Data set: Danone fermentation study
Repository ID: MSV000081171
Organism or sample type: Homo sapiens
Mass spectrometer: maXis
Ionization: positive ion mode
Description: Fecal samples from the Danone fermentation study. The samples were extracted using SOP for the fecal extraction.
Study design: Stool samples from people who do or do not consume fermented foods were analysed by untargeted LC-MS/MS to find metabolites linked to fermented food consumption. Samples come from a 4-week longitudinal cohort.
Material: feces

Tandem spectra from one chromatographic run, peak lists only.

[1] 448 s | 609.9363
Product m/z;RA %
99.0798;65
117.0872;80
180.9875;58
186.1212;65
215.1468;79
244.1647;77
273.1916;62
447.2967;71
608.3727;100
609.9415;79

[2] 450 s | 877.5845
Product m/z;RA %
309.2820;6
310.2812;7
873.5030;9
873.5787;8
873.6516;5
874.5291;8
874.6144;5
874.6754;5
875.5839;10
877.5909;100

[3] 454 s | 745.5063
Product m/z;RA %
310.2856;2
311.2840;2
365.1342;2
531.3649;2
724.5186;2
731.5057;2
742.4698;2
742.5654;2
743.4728;4
745.5062;100

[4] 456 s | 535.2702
Product m/z;RA %
282.2787;6
393.2002;5
405.2084;5
419.2246;10
435.2574;7
447.2193;8
461.2376;7
507.2742;10
533.3585;10
535.2700;100

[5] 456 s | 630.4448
Product m/z;RA %
117.0896;100
175.1344;70
176.1358;20
186.1221;45
215.1456;54
244.1683;20
273.1871;34
309.2831;41
619.3943;63
619.9016;43

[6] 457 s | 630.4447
Product m/z;RA %
81.0324;28
117.0898;100
175.1342;45
186.1221;59
215.1432;56
233.1764;62
244.1688;32
325.2042;30
619.3954;57
627.4353;34

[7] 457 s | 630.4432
Product m/z;RA %
81.0302;27
117.0900;100
175.1335;46
186.1235;48
215.1456;35
233.1770;23
244.1705;31
389.2491;27
619.3870;29
619.8945;34

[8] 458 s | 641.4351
Product m/z;RA %
117.0907;8
175.1312;10
215.1446;6
244.1704;6
273.1852;6
325.1992;12
337.1044;10
638.9595;12
639.4568;10
641.4380;100

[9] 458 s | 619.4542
Product m/z;RA %
101.0943;19
108.0871;42
117.0901;91
137.1089;39
175.1333;100
204.1596;35
233.1762;33
357.2589;17
616.4288;17
617.4576;38

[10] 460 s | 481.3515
Product m/z;RA %
161.1261;2
185.0144;2
217.1233;2
217.1896;3
334.3748;2
403.1820;2
412.7248;2
479.3385;5
479.3864;2
481.3514;100

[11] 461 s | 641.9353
Product m/z;RA %
117.0932;12
175.1341;11
215.1460;16
273.1880;9
325.2006;25
337.1030;16
638.9537;13
639.4587;14
640.4341;23
641.9384;100

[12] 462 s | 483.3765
Product m/z;RA %
85.1018;2
97.1015;2
125.0994;3
227.1355;3
239.2299;3
467.3706;2
480.5470;7
481.3530;28
481.5467;3
483.3790;100

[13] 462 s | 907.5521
Product m/z;RA %
133.0835;4
141.1615;2
401.2829;2
417.1908;2
446.3063;2
903.5609;4
905.5549;4
905.6140;3
905.6924;3
907.5471;100

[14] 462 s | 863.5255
Product m/z;RA %
117.0882;3
141.1642;3
169.0269;3
551.3226;13
552.3163;5
553.3240;3
859.5948;4
860.5337;4
860.6023;3
863.5240;100

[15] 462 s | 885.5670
Product m/z;RA %
367.1109;7
411.1393;11
445.3092;8
471.3366;6
489.3359;10
533.3677;18
881.6140;12
882.6307;11
883.6326;7
885.5679;100

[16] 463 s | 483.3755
Product m/z;RA %
83.0857;2
97.1026;4
125.0942;2
171.0975;2
445.3687;2
468.7121;2
480.5524;10
481.3586;24
481.5573;2
483.3776;100

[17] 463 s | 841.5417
Product m/z;RA %
313.2389;6
367.1084;10
411.1357;10
445.3171;10
489.3411;16
533.3696;6
838.5644;6
838.6613;7
839.5865;6
841.5403;100

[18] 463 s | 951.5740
Product m/z;RA %
239.1134;2
313.2367;3
357.2592;3
483.3602;3
489.3390;3
533.3656;3
609.3286;4
703.1920;3
949.5249;3
951.5753;100

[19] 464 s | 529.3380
Product m/z;RA %
151.0766;16
195.0651;35
223.0662;25
251.0571;100
252.0535;17
253.0686;19
269.0659;37
325.1264;44
381.1962;31
382.1926;21

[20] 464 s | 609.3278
Product m/z;RA %
85.1015;25
117.0884;20
185.1582;15
407.2066;18
489.3565;15
597.3824;17
597.8868;26
606.4210;18
607.4753;15
609.3243;100

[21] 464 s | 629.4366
Product m/z;RA %
81.0305;47
115.0742;100
175.1330;77
185.1139;80
214.1353;57
243.1606;54
325.1963;45
619.3940;65
627.4500;38
629.4421;48

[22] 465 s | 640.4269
Product m/z;RA %
115.0746;21
185.1134;10
214.1427;10
215.1508;9
325.1986;53
326.1942;9
337.1057;37
338.1113;12
445.2852;9
640.4329;100

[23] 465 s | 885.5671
Product m/z;RA %
323.0877;7
367.1161;7
401.2850;11
411.1349;8
427.3082;8
471.3300;7
489.3397;18
533.3612;15
864.6044;8
885.5671;100

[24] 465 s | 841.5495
Product m/z;RA %
367.1150;11
384.2811;6
401.2848;8
411.1429;6
445.3133;15
446.3313;6
489.3402;17
490.3488;8
839.5800;11
841.5436;100

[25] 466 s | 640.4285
Product m/z;RA %
115.0773;26
157.1270;14
311.1859;13
325.2023;39
337.1065;34
637.3980;14
637.5048;11
638.4609;13
638.5049;13
640.4255;100

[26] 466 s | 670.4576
Product m/z;RA %
175.1322;16
325.2066;19
365.1373;36
366.1434;15
663.4203;15
667.3654;18
667.4475;15
667.5140;62
668.5106;41
670.4576;100

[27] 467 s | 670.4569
Product m/z;RA %
175.1352;7
244.1679;4
273.1886;5
659.9720;6
660.4684;4
667.4396;6
667.5137;13
667.9771;7
668.5184;14
670.4573;100

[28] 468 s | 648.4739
Product m/z;RA %
108.0865;12
117.0887;39
137.1082;11
175.1356;37
233.1733;20
292.2202;8
337.1049;100
338.1052;23
642.4127;10
645.4739;8

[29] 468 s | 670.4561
Product m/z;RA %
117.0913;9
215.1428;8
325.2010;9
365.1386;10
659.4672;6
667.5151;10
667.9810;13
668.4728;9
668.5125;12
670.4579;100

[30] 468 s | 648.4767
Product m/z;RA %
99.0799;13
117.0902;62
137.1047;12
175.1296;34
233.1756;44
262.1917;12
291.2168;13
337.1055;100
338.1142;14
645.4943;13

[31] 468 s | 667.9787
Product m/z;RA %
117.0918;23
175.1326;24
215.1428;15
233.1718;19
273.1866;23
325.2026;19
365.1355;28
665.4372;100
666.4411;49
667.9818;51

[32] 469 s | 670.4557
Product m/z;RA %
117.0900;9
157.1035;4
175.1297;5
186.1232;10
244.1675;6
365.1382;4
667.5081;12
667.9802;11
668.4838;7
670.4565;100

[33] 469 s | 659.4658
Product m/z;RA %
81.0296;50
117.0892;100
157.1206;22
175.1330;67
186.1260;97
233.1754;51
244.1684;37
273.1866;24
389.2536;26
563.3802;34

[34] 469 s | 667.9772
Product m/z;RA %
117.0898;89
175.1297;24
279.0656;27
325.1975;26
357.2562;46
365.1382;47
389.2500;25
665.4404;100
666.4437;59
667.9769;85

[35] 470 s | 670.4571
Product m/z;RA %
81.0318;4
117.0919;7
175.1337;6
186.1236;5
215.1498;4
244.1650;4
667.5043;5
667.9780;14
668.4825;7
670.4564;100

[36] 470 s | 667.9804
Product m/z;RA %
117.0905;38
175.1383;25
215.1400;19
291.2168;21
302.2081;22
357.2587;23
401.2902;21
665.4362;100
666.4384;48
667.9772;43

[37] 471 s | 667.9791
Product m/z;RA %
81.0312;22
117.0900;21
175.1319;27
233.1765;23
357.2645;20
365.1341;17
447.3062;15
665.4390;100
666.4356;41
667.9761;28

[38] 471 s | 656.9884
Product m/z;RA %
117.0910;100
157.1023;20
157.1250;22
175.1320;29
186.1236;37
215.1450;62
233.1735;46
244.1632;23
291.2143;29
389.2495;27

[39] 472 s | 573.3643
Product m/z;RA %
165.0197;36
183.0306;21
193.0178;10
211.0260;18
239.0168;13
257.0299;100
313.0921;34
369.1579;21
443.2300;16
499.2888;15

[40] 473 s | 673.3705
Product m/z;RA %
101.0701;3
407.2000;14
408.2066;4
669.4542;5
669.9536;22
670.4572;100
670.9002;10
670.9582;88
671.4578;40
673.3672;69

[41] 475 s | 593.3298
Product m/z;RA %
213.1615;13
288.9461;14
309.3208;23
310.3194;11
371.2772;13
481.2204;15
590.4024;14
590.8981;23
591.4014;61
593.3271;100

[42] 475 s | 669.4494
Product m/z;RA %
175.1324;12
215.1423;14
243.1575;11
244.1656;13
365.1372;21
407.2018;31
505.3359;15
666.4514;22
667.4760;32
669.4495;100

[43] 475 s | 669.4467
Product m/z;RA %
117.0915;12
325.1951;11
365.1462;11
407.2080;23
617.3075;11
665.4499;10
666.4467;24
666.9692;29
667.4707;21
669.4508;100

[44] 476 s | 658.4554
Product m/z;RA %
115.0748;100
117.0903;53
175.1335;29
185.1160;97
186.1270;54
214.1353;54
272.1806;49
289.1989;26
643.4712;33
655.9302;30

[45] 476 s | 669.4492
Product m/z;RA %
99.0781;8
115.0749;14
215.1418;8
243.1565;11
325.1944;9
365.1357;18
666.4409;23
667.4377;17
667.4916;16
669.4491;100

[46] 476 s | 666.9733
Product m/z;RA %
115.0745;11
175.1324;11
233.1758;10
244.1665;10
313.2367;15
357.2634;13
365.1357;27
664.4644;11
665.4438;100
666.9668;24

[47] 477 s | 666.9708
Product m/z;RA %
313.2387;15
325.1997;12
331.2393;9
357.2668;25
365.1388;29
375.1928;9
459.3197;10
664.4739;12
665.4376;100
666.9787;9

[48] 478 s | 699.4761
Product m/z;RA %
117.0914;16
175.1384;12
186.1211;6
244.1760;6
302.2111;6
688.9885;7
696.4317;5
696.9977;16
697.5198;20
699.4789;100

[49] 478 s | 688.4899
Product m/z;RA %
81.0287;30
99.0805;34
117.0920;100
175.1343;97
186.1216;97
215.1460;31
233.1808;39
479.2637;36
497.2631;31
685.4798;44

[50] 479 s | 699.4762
Product m/z;RA %
81.0318;8
117.0894;8
186.1262;5
233.1809;3
244.1666;6
274.1815;3
689.4816;5
697.0081;10
697.5051;19
699.4785;100

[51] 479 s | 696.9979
Product m/z;RA %
117.0917;67
175.1327;90
186.1260;41
215.1467;39
273.1858;32
389.2556;32
459.3230;45
688.4841;25
694.5200;27
697.0039;100

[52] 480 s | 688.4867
Product m/z;RA %
81.0319;15
117.0900;100
175.1333;41
186.1237;35
215.1453;43
233.1743;20
244.1674;31
273.1862;17
389.2493;16
688.4927;18

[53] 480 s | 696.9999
Product m/z;RA %
117.0909;89
175.1287;80
186.1274;41
215.1469;93
331.2320;50
447.2881;37
505.3326;39
621.4141;34
688.9957;50
697.0022;100

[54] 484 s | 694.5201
Product m/z;RA %
117.0911;100
175.1322;46
186.1242;45
244.1646;74
273.1937;33
331.2073;45
389.2431;39
505.3353;43
679.4680;30
688.4930;61

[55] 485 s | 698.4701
Product m/z;RA %
99.0823;9
115.0738;13
117.0892;11
175.1328;11
186.1273;14
215.1439;10
695.4778;12
695.9971;14
696.4896;19
698.4688;100

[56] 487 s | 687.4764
Product m/z;RA %
81.0309;65
115.0746;100
117.0902;91
185.1179;73
214.1359;48
233.1790;71
272.1826;55
446.2788;57
685.4651;71
687.4852;60

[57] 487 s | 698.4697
Product m/z;RA %
115.0736;8
157.1226;9
175.1324;8
243.1562;7
272.1746;8
679.4804;8
695.4625;8
695.9903;29
696.4858;14
698.4686;100

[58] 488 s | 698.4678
Product m/z;RA %
81.0306;9
99.0778;8
117.0911;13
243.1617;8
384.3245;22
401.3500;25
684.6156;9
695.9875;16
696.5006;8
698.4707;100

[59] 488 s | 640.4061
Product m/z;RA %
87.0435;30
101.0595;14
200.1154;10
325.1996;31
337.1068;13
637.3840;17
637.9385;20
638.3681;11
638.4332;13
640.4108;100

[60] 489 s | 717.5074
Product m/z;RA %
117.0899;100
157.1028;16
157.1266;19
175.1322;89
186.1215;61
215.1416;62
233.1784;22
244.1675;38
311.0123;18
717.5065;39

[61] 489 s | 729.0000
Product m/z;RA %
117.0900;6
175.1358;6
195.1452;6
215.1404;7
717.4968;6
725.4732;6
726.0170;18
726.5205;13
727.0319;6
728.9993;100

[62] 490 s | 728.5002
Product m/z;RA %
117.0921;12
175.1335;6
186.1249;8
273.1889;6
412.2854;4
414.3044;5
724.9741;8
726.0213;18
726.5236;12
728.4995;100

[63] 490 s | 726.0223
Product m/z;RA %
117.0904;44
175.1320;55
244.1661;21
273.1870;39
723.3974;100
723.4749;35
723.5948;62
724.4091;47
724.4674;95
726.0233;85

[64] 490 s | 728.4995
Product m/z;RA %
87.0434;4
117.0903;7
215.1460;5
244.1645;7
717.5136;4
724.9671;8
725.4708;6
726.0159;15
726.5259;16
728.4984;100

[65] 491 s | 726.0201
Product m/z;RA %
117.0913;38
175.1349;53
215.1461;33
233.1727;33
244.1622;42
723.3970;100
723.4683;39
724.3908;37
724.4664;69
726.0161;78

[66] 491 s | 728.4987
Product m/z;RA %
117.0913;9
175.1344;6
186.1236;5
215.1497;4
233.1772;4
244.1651;6
724.9657;4
726.0201;15
726.5247;13
728.5004;100

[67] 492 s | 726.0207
Product m/z;RA %
117.0905;67
175.1342;44
233.1750;33
447.2966;46
621.4228;37
723.4002;35
723.4913;31
724.3977;35
724.4630;74
726.0251;100

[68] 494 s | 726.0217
Product m/z;RA %
117.0902;31
175.1338;30
186.1245;20
244.1669;21
273.1862;21
302.2108;23
723.3934;50
724.3972;24
724.4694;46
726.0220;100

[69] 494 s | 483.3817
Product m/z;RA %
89.0630;7
113.0983;8
173.0907;4
283.1689;5
347.3639;4
480.5515;10
481.3845;8
481.5191;5
481.5562;14
483.3802;100

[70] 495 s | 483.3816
Product m/z;RA %
107.0907;7
193.1246;8
195.1862;8
255.2184;7
444.7292;7
480.5568;12
481.3669;10
481.4031;9
481.5552;20
483.3793;100

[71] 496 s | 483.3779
Product m/z;RA %
105.9429;5
211.1330;10
233.1704;5
329.9921;6
390.7957;5
417.7995;8
467.4468;5
480.5532;17
481.5675;7
483.3788;100

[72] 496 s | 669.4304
Product m/z;RA %
87.0430;22
200.1205;11
325.1987;10
365.1385;28
599.4248;11
600.4393;7
666.9545;12
667.4523;22
667.5060;10
669.4281;100

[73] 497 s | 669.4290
Product m/z;RA %
81.0312;7
87.0451;18
200.1232;6
229.1446;13
365.1352;8
599.4314;8
666.4310;6
666.9477;23
667.4598;32
669.4326;100

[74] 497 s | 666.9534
Product m/z;RA %
87.0447;80
203.1247;33
229.1427;44
258.1673;35
261.1689;46
325.1949;70
326.2036;36
664.4559;51
665.4277;66
666.9524;100

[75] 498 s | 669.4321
Product m/z;RA %
87.0432;27
325.1980;8
365.1372;17
366.1489;6
666.4420;7
666.4971;10
666.9562;38
667.4492;36
667.5314;8
669.4373;100

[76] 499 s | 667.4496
Product m/z;RA %
87.0433;96
200.1199;23
203.1270;24
325.1873;22
325.2062;29
357.2733;22
365.1383;62
664.4568;35
665.4540;54
667.4522;100

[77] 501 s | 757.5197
Product m/z;RA %
117.0902;7
175.1326;3
244.1652;3
365.1358;4
447.2937;3
505.3285;3
754.5619;3
755.0475;16
755.5460;13
757.5210;100

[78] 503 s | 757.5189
Product m/z;RA %
117.0901;4
186.1238;3
244.1678;3
447.2946;3
505.3355;2
621.4203;2
746.5309;3
755.0439;13
755.5438;15
757.5186;100

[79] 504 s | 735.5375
Product m/z;RA %
87.0449;24
99.0798;26
108.0850;34
117.0904;84
137.1060;43
157.1230;27
175.1327;100
204.1558;27
233.1757;89
262.1966;31

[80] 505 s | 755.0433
Product m/z;RA %
117.0904;36
215.1455;24
244.1659;21
302.2085;29
389.2519;24
447.2946;26
505.3355;24
563.3739;27
621.4141;29
755.0414;100

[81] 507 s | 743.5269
Product m/z;RA %
99.0797;68
115.0746;58
117.0903;100
175.1319;72
186.1246;73
215.1464;74
233.1734;59
244.1665;63
389.2513;67
505.3384;71

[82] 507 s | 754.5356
Product m/z;RA %
101.0958;72
117.0889;82
175.1299;81
273.1812;69
389.2481;61
505.3328;74
563.3765;100
621.4147;80
679.4592;72
754.5372;97

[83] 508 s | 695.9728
Product m/z;RA %
87.0436;55
101.0588;17
117.0904;40
229.1492;27
287.1922;19
649.4103;19
675.4387;19
693.5087;66
693.9980;21
695.9749;100

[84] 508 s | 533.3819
Product m/z;RA %
89.0554;4
123.1000;4
251.0903;4
282.2839;8
288.1781;4
310.3090;4
365.3057;4
476.6631;4
531.3750;11
533.3793;100

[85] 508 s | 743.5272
Product m/z;RA %
115.0750;91
117.0897;99
157.1204;65
186.1246;100
244.1675;66
302.2097;71
331.2231;61
389.2516;54
505.3337;56
679.4625;71

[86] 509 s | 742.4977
Product m/z;RA %
87.0437;19
99.0796;17
115.0750;24
117.0915;23
185.1160;19
233.1718;16
619.4103;16
740.0134;18
740.5211;19
742.4899;100

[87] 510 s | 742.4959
Product m/z;RA %
87.0451;11
99.0807;9
117.0889;11
215.1432;9
273.1882;9
679.4604;9
737.5021;12
740.0136;15
740.5233;13
742.4969;100

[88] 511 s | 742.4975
Product m/z;RA %
87.0433;6
117.0901;12
175.1304;5
447.2901;5
719.4946;9
719.9804;6
737.5089;9
740.0165;18
740.5266;8
742.4966;100

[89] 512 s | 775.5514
Product m/z;RA %
117.0905;100
175.1327;55
186.1239;45
215.1450;56
233.1750;32
244.1668;52
273.1860;38
447.2928;38
505.3405;28
563.3834;31

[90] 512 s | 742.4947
Product m/z;RA %
87.0441;9
117.0917;9
175.1326;7
438.2858;6
447.2959;6
467.3090;6
720.0001;8
740.0154;21
740.5215;13
742.4963;100

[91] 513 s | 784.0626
Product m/z;RA %
117.0910;31
244.1665;17
302.2085;18
447.2896;22
505.3339;18
563.3748;17
621.4252;18
679.4611;26
781.5786;18
784.0651;100

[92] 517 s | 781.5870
Product m/z;RA %
99.0802;61
117.0903;84
273.1888;52
389.2505;70
447.2928;100
505.3343;59
563.3795;81
621.4178;76
679.4581;94
737.5064;56

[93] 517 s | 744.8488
Product m/z;RA %
99.0806;15
447.2940;13
467.3051;13
505.3398;11
554.3729;10
679.4655;12
737.4995;14
742.5015;14
743.1941;31
744.8474;100

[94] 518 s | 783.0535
Product m/z;RA %
117.0922;87
175.1336;70
273.1861;75
302.2092;62
389.2510;82
505.3341;78
563.3767;100
621.4169;58
679.4601;82
737.5074;97

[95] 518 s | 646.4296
Product m/z;RA %
115.0740;5
157.1228;7
293.2057;5
337.1055;100
338.1047;6
477.3521;10
643.4493;6
643.9573;8
644.4611;12
646.4282;76

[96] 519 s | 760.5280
Product m/z;RA %
87.0428;100
117.0902;72
137.1040;41
175.1315;66
200.1226;44
233.1755;78
445.2401;42
756.5333;41
757.5210;90
758.5132;45

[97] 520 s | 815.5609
Product m/z;RA %
81.0325;10
117.0901;17
215.1385;7
337.1039;7
438.2949;9
621.4139;7
795.5414;10
813.0871;13
813.5816;14
815.5603;100

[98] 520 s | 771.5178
Product m/z;RA %
87.0430;6
99.0815;6
117.0907;12
215.1437;6
273.1834;6
748.5108;7
749.0199;6
769.0372;26
769.5377;26
771.5186;100

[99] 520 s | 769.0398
Product m/z;RA %
99.0807;35
117.0917;39
229.1420;19
233.1754;23
563.3735;19
679.4618;22
748.5209;44
766.5513;26
767.0615;32
769.0369;100

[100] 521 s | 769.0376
Product m/z;RA %
87.0435;31
117.0892;34
175.1336;28
337.1024;20
621.4213;20
719.4989;21
748.5151;24
749.0208;21
749.5265;25
769.0400;100

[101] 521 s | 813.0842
Product m/z;RA %
101.0951;29
117.0920;72
233.1749;39
337.1064;35
447.2934;40
679.4529;36
795.5465;39
809.4542;39
810.6074;36
813.0783;100

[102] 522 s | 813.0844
Product m/z;RA %
117.0928;26
175.1330;35
233.1756;18
331.2274;19
389.2540;18
505.3323;17
679.4578;20
737.4962;25
810.6075;17
813.0859;100

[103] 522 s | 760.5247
Product m/z;RA %
87.0430;17
117.0898;7
203.1292;6
258.1620;9
319.2164;6
756.4908;32
756.9965;100
757.4991;49
758.0025;25
758.5186;13

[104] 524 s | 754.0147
Product m/z;RA %
87.0431;70
229.1406;10
258.1621;11
337.1047;22
733.4910;24
733.9908;10
750.5081;9
751.5447;22
752.0272;23
754.0125;100

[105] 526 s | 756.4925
Product m/z;RA %
87.0437;24
99.0813;4
117.0925;3
337.1042;10
445.2378;5
733.9929;6
754.0193;25
754.1758;4
754.5177;46
756.4960;100

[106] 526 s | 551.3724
Product m/z;RA %
117.0908;9
186.1234;15
244.1781;8
247.8271;7
298.3446;8
447.2924;13
505.3322;8
548.3922;9
549.4175;11
551.3687;100

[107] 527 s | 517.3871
Product m/z;RA %
195.1411;9
233.1159;49
235.1283;11
337.0994;11
483.3448;8
513.2241;8
515.2355;10
515.3530;70
515.4378;9
517.3906;100

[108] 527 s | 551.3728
Product m/z;RA %
81.0307;6
87.0452;4
117.0864;3
273.1852;4
298.3454;5
337.1089;5
389.2613;6
505.3351;5
549.4045;5
551.3725;100

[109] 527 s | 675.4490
Product m/z;RA %
157.1217;4
337.1046;40
338.1092;5
365.1363;100
366.1392;18
672.4449;4
672.5144;4
672.9708;7
673.4702;10
675.4538;36

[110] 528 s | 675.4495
Product m/z;RA %
87.0435;4
99.0809;4
175.1337;4
235.1558;4
337.1055;43
365.1359;100
366.1371;12
672.9666;9
673.4713;10
675.4491;54

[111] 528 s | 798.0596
Product m/z;RA %
99.0801;52
108.0864;48
115.0760;56
117.0905;90
157.1215;36
175.1322;100
204.1535;33
233.1749;70
291.2180;41
798.0698;34

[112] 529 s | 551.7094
Product m/z;RA %
81.0317;7
190.9001;6
209.1453;6
215.1463;9
247.8322;9
248.1675;6
298.3468;11
337.1010;10
549.4319;11
551.7029;100

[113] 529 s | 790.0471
Product m/z;RA %
87.0443;89
99.0792;45
117.0904;100
175.1327;78
233.1740;61
262.1987;32
291.2162;36
445.2308;34
786.0182;31
786.5430;54

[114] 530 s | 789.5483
Product m/z;RA %
87.0436;53
115.0744;41
117.0899;46
157.1216;27
175.1326;42
233.1764;31
785.5167;66
786.0244;100
786.5241;53
787.0338;28

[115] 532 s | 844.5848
Product m/z;RA %
117.0905;5
337.1081;6
365.1330;5
447.2931;4
505.3398;6
841.2418;5
841.9157;5
842.1087;23
842.6080;16
844.5828;100

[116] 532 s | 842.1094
Product m/z;RA %
117.0910;22
175.1325;20
233.1751;20
365.1350;41
447.2906;23
505.3372;23
563.3743;33
679.4678;26
839.6028;28
842.1074;100

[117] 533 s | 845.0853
Product m/z;RA %
117.0900;3
447.2950;3
840.9009;2
841.2423;3
841.5784;4
842.1051;26
842.6066;21
843.1110;14
843.5800;5
845.0839;100

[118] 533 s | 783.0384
Product m/z;RA %
87.0442;89
117.0925;17
261.1720;16
733.4865;13
762.5169;23
763.0110;17
779.5338;12
780.5608;28
781.0817;11
783.0343;100
